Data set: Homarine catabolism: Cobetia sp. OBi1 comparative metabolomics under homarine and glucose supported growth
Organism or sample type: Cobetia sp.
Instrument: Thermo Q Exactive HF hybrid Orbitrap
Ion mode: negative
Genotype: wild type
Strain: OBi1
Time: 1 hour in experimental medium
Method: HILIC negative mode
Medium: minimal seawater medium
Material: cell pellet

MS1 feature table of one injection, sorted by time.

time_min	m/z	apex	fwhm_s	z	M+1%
2.49	131.035	7.8e4	6	-	-
2.49	208.934	6.3e4	48	-	-
2.49	76.003	5.7e4	5	-	-
2.49	91.039	3.8e4	136	-	-
2.49	104.024	3.5e4	13	-	-
2.51	164.035	4.4e4	55	-	-
2.51	116.958	3.0e4	37	-	-
2.51	205.867	3.0e4	24	-	-
2.52	313.931	1.1e5	75	-	-
2.54	227.147	3.6e4	27	-	-
2.54	63.991	3.0e4	10	-	-
2.54	234.921	2.8e4	33	-	-
2.56	332.884	3.7e4	135	-	-
2.56	98.965	3.3e4	9	-	-
2.56	227.057	2.7e4	32	-	-
2.57	298.957	4.7e4	16	-	-
2.62	61.017	1.3e5	15	-	-
2.62	139.975	3.9e4	10	-	-
2.62	95.984	3.6e4	11	-	-
2.62	132.928	3.0e4	48	-	-
2.64	61.002	8.5e4	17	-	-
2.64	61.004	3.9e4	41	-	-
2.64	61.010	3.1e4	7	-	-
2.66	66.009	6.7e4	17	-	-
2.66	379.027	4.4e4	31	-	-
2.66	94.962	3.6e4	77	-	-
2.66	241.217	3.3e4	38	-	-
2.68	61.115	1.0e5	13	-	-
2.69	114.019	8.8e4	108	-	-
2.71	98.965	3.2e4	12	-	-
2.73	304.079	2.1e5	33	-	-
2.73	140.009	9.7e4	34	-	-
2.74	241.083	2.0e5	33	-	-
2.74	326.187	2.8e4	7	-	-
2.76	61.002	1.6e5	5	-	-
2.76	157.086	2.7e4	23	-	-
2.79	171.067	2.3e5	4	-	-
2.79	163.062	2.2e5	4	-	-
2.79	157.051	2.1e5	5	-	-
2.79	148.051	2.1e5	5	-	-
